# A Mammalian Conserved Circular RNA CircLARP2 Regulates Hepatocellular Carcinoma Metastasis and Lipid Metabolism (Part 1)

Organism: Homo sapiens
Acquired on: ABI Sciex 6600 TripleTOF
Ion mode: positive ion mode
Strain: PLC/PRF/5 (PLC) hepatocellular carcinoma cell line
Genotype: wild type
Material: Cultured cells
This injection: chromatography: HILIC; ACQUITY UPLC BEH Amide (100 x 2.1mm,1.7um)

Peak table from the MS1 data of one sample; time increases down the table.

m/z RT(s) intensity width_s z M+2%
1576.1694 670 3.8e6 6 - -
385.2728 671 1.0e7 7 - -
798.5381 671 6.1e6 5 - -
848.6498 672 2.8e7 9 - -
797.6563 672 1.7e7 8 1 -
1522.1602 672 1.6e7 6 1 77
802.5739 672 1.3e7 7 1 -
742.5691 672 9.7e6 12 1 -
824.6106 672 9.2e6 4 - -
806.5669 672 6.1e6 6 - -
1533.1972 672 5.9e6 21 - -
226.1196 672 3.3e6 13 - -
804.6232 672 2.9e6 6 - -
585.5229 673 7.0e6 7 - -
363.2880 673 4.8e6 4 - -
1473.1433 674 6.8e6 6 - -
520.5076 675 3.2e6 31 - -
615.5346 676 3.2e6 6 - -
756.5531 676 1.3e7 6 1 -
1506.1736 676 8.7e6 22 1 62
1472.1400 676 8.6e6 7 - -
594.5801 676 8.1e6 9 1 -
1499.1586 676 4.5e6 11 - -
784.5602 676 2.9e6 12 - -
658.5403 677 4.1e6 6 - -
756.5876 678 9.2e6 11 1 -
1525.1718 678 7.7e6 13 1 32
1504.1917 678 4.1e6 12 - -
217.9300 678 3.6e6 27 - -
578.5212 678 2.1e6 12 - -
534.5237 680 1.1e7 7 1 -
637.5547 680 9.4e6 10 1 -
820.5825 680 6.6e6 9 1 -
1534.2017 680 3.7e6 12 - -
264.2679 680 3.5e6 6 - -
415.3196 680 3.5e6 8 - -
602.5845 680 3.1e6 5 - -
667.5276 680 2.3e6 7 - -
1542.2169 680 1.5e7 7 1 103
782.5669 680 1.2e7 9 - -
714.5405 680 7.4e6 7 1 -
1568.2313 680 6.6e6 9 1 -
1080.7392 680 5.9e6 5 1 -
785.6229 680 5.8e6 24 - -
1106.7541 680 5.7e6 5 1 -
1478.1824 680 5.4e6 5 1 -
552.5344 680 4.1e6 6 - -
764.5572 680 4.1e6 7 - -
1572.2289 680 3.8e6 6 1 -
709.5133 680 2.9e6 10 - -
1550.1840 681 3.1e6 6 1 66
792.5860 682 8.3e6 13 - -
684.5542 682 3.8e6 5 - -
804.5891 683 1.9e7 8 1 18
819.6055 683 4.8e6 15 - -
707.5398 683 2.4e6 7 - -
663.5698 683 1.7e6 8 - -
776.6359 683 3.3e6 9 - -
1422.1203 683 2.1e6 7 1 -
653.5487 684 1.1e7 5 1 -
540.5343 684 1.1e7 7 1 -
832.6204 684 1.1e7 7 1 -
535.5074 684 7.3e6 7 1 -
793.5899 684 4.6e6 19 - -
844.6176 684 3.3e6 5 - -
708.5090 684 1.7e6 5 - -
706.5371 685 4.7e6 10 - -
698.5079 685 3.0e6 4 - -
664.4568 685 2.9e6 22 - -
811.6368 685 2.7e6 7 - -
777.6062 685 1.9e6 6 - -
279.2313 685 1.7e6 12 - -
1448.1415 686 1.5e7 8 1 36
1472.1033 686 1.0e7 7 - -
1132.7695 686 1.0e7 8 1 25
1474.1552 686 9.3e6 10 1 53
1378.0605 686 7.2e6 6 1 45
1154.7519 686 5.4e6 5 1 -
1496.1065 686 4.7e6 7 1 -
1426.0563 686 4.6e6 5 - -
792.5502 686 3.6e6 11 - -
1446.0987 686 3.3e6 4 1 -
1505.1939 686 3.2e6 10 - -
1559.2154 686 3.1e6 7 - -
1489.1443 686 2.4e6 7 - -
1564.1580 686 2.2e6 5 - -
1470.1123 686 2.0e6 8 - -
888.6460 687 2.7e7 8 1 -
782.6041 687 2.3e7 6 1 -
313.2730 687 1.2e7 10 1 -
716.5576 687 5.4e6 11 1 -
628.6009 687 4.1e6 8 1 -
834.5958 687 3.7e6 8 - -
594.5800 687 3.5e6 8 1 -
847.6864 687 3.0e6 8 - -
282.2786 688 2.8e6 11 - -
850.6600 688 2.4e6 8 - -
724.5234 688 2.5e7 11 1 -
1473.1073 688 1.1e7 9 - -
436.2812 688 4.1e6 8 - -
1114.7591 688 3.6e6 5 1 -
279.2676 688 3.3e6 6 - -
560.5392 688 1.7e6 4 - -
575.4295 689 2.7e7 6 1 -
1434.0877 689 2.1e7 6 1 37
266.2836 689 1.4e7 7 - -
808.6201 689 1.2e7 11 1 -
620.4867 689 8.7e6 6 1 -
740.5567 689 7.6e6 16 - -
1484.1050 689 7.6e6 6 1 -
1514.1497 689 6.7e6 6 1 -
438.2971 689 3.9e6 8 - -
841.6396 689 2.7e6 8 - -
804.6661 689 2.6e6 5 - -
597.4112 689 2.3e6 6 - -
754.5317 689 2.3e6 6 - -
1428.0657 689 1.8e6 6 - -
1500.1614 690 3.8e6 9 - -
1460.1071 690 8.7e6 6 1 75
1498.1438 690 4.1e6 10 1 -
480.3072 690 2.0e6 6 - -
365.1952 690 1.8e6 4 - -
705.5535 691 2.5e7 14 - -
462.2969 691 2.1e7 8 1 -
617.5489 691 1.4e7 8 1 -
392.2917 691 1.4e7 8 1 -
563.5297 691 1.3e7 7 - -
308.2940 691 8.3e6 7 - -
1504.1037 691 5.7e6 5 1 -
484.2814 691 5.1e6 6 1 -
294.3149 691 4.9e6 7 - -
309.2973 691 3.0e6 6 - -
1525.1728 691 2.9e6 6 - -
510.2969 691 1.8e6 5 - -
890.6608 692 2.8e7 10 1 21
1480.1077 692 2.7e7 5 1 43
834.6357 692 2.4e7 8 1 -
637.5545 692 1.1e7 6 1 -
790.5718 692 1.0e7 6 1 -
782.5671 692 9.5e6 8 1 -
361.2728 692 9.3e6 8 1 -
914.6612 692 5.7e6 8 1 -
1511.1242 692 4.7e6 5 - -
803.6620 692 4.0e6 8 - -
1530.1226 692 3.8e6 4 1 -
808.5808 692 3.6e6 17 1 -
775.5420 692 2.9e6 8 - -
1501.1699 692 2.8e6 8 - -
267.2869 692 2.7e6 8 - -
269.2105 692 1.9e6 14 - -
743.5764 692 1.8e6 10 - -
466.3284 692 1.7e6 5 - -
641.5490 693 3.3e6 4 1 -
684.5306 693 3.0e6 8 - -
390.2758 694 1.9e7 12 1 -
751.5466 694 6.4e6 8 - -
678.5423 694 5.3e6 6 - -
774.5406 694 5.2e6 10 - -
1464.1355 694 4.7e6 7 1 -
387.2884 694 3.5e6 9 - -
307.2988 694 1.7e6 4 - -
1490.1498 695 1.4e7 9 1 -
852.6437 695 6.9e6 11 - -
1540.1652 695 6.0e6 12 1 -
292.2990 695 4.9e6 10 - -
767.5755 695 3.6e6 19 - -
1566.1831 695 3.1e6 13 - -
800.5524 695 2.5e6 7 - -
1526.1863 695 2.0e6 4 - -
690.5654 696 1.3e7 4 1 -
784.5809 696 1.2e7 6 - -
750.5380 696 1.0e7 8 - -
662.5337 696 7.9e6 6 1 -
944.6997 696 7.5e6 6 1 -
602.5858 696 4.3e6 6 - -
741.5608 696 3.7e6 15 - -
1454.9095 696 3.5e6 7 1 -
1524.1970 696 2.6e6 4 - -
927.6927 696 2.6e6 6 - -
537.5233 696 2.6e6 6 - -
966.6825 696 2.5e6 4 - -
1534.2138 697 7.2e6 13 1 40
1492.1586 697 6.7e6 10 1 -
853.6506 697 3.3e6 7 - -
807.6351 697 1.0e7 6 - -
1520.1899 697 5.2e6 4 1 -
1542.1792 697 5.1e6 11 - -
646.5123 697 2.9e6 5 - -
1550.2086 698 1.9e7 6 1 45
1516.1652 698 1.3e7 9 1 51
1573.2597 698 1.2e7 8 1 52
659.5958 698 7.7e6 8 - -
1584.2284 698 6.8e6 4 - -
706.5633 698 4.4e6 11 - -
1567.1860 698 3.3e6 11 - -
576.5695 698 3.1e6 6 - -
716.5827 699 8.5e6 8 1 -
918.6848 699 5.2e6 6 - -
645.5081 699 4.0e6 6 - -
900.6778 699 3.8e6 3 - -
